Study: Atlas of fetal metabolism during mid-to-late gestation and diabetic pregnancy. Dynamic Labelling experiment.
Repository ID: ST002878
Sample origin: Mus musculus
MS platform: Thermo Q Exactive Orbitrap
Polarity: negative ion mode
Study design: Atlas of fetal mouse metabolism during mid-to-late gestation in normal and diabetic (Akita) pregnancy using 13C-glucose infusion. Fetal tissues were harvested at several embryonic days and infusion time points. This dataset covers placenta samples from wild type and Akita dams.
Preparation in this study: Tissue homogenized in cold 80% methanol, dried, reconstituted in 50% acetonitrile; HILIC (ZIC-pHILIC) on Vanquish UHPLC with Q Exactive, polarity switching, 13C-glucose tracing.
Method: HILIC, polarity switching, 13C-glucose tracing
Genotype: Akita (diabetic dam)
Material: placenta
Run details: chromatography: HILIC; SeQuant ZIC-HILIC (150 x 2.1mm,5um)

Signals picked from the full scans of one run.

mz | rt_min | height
105.018 | 9.72 | 7.2e4
287.952 | 9.72 | 4.7e4
270.938 | 9.72 | 3.3e4
366.925 | 9.72 | 3.1e4
205.034 | 9.72 | 2.8e4
254.042 | 9.72 | 2.4e4
543.156 | 9.72 | 2.2e4
868.291 | 9.72 | 1.9e4
146.986 | 9.72 | 1.1e4
366.935 | 9.77 | 1.8e5
665.065 | 9.77 | 1.6e5
332.029 | 9.77 | 1.4e5
282.952 | 9.77 | 1.2e5
351.055 | 9.77 | 1.2e5
340.939 | 9.77 | 9.3e4
262.962 | 9.77 | 8.5e4
287.962 | 9.77 | 7.0e4
478.085 | 9.77 | 6.0e4
681.069 | 9.77 | 5.5e4
140.070 | 9.77 | 5.4e4
244.951 | 9.77 | 4.7e4
304.934 | 9.77 | 4.7e4
158.081 | 9.77 | 4.4e4
326.915 | 9.77 | 3.3e4
236.987 | 9.77 | 1.9e4
125.899 | 9.77 | 1.3e4
156.101 | 9.77 | 1.2e4
338.047 | 9.83 | 1.7e5
291.082 | 9.83 | 1.2e5
775.057 | 9.83 | 1.1e5
246.061 | 9.83 | 8.4e4
649.097 | 9.83 | 8.1e4
296.062 | 9.83 | 7.4e4
162.956 | 9.83 | 6.8e4
797.040 | 9.83 | 6.0e4
138.969 | 9.83 | 5.1e4
318.093 | 9.83 | 4.8e4
315.040 | 9.83 | 4.7e4
671.078 | 9.83 | 4.3e4
313.003 | 9.83 | 3.9e4
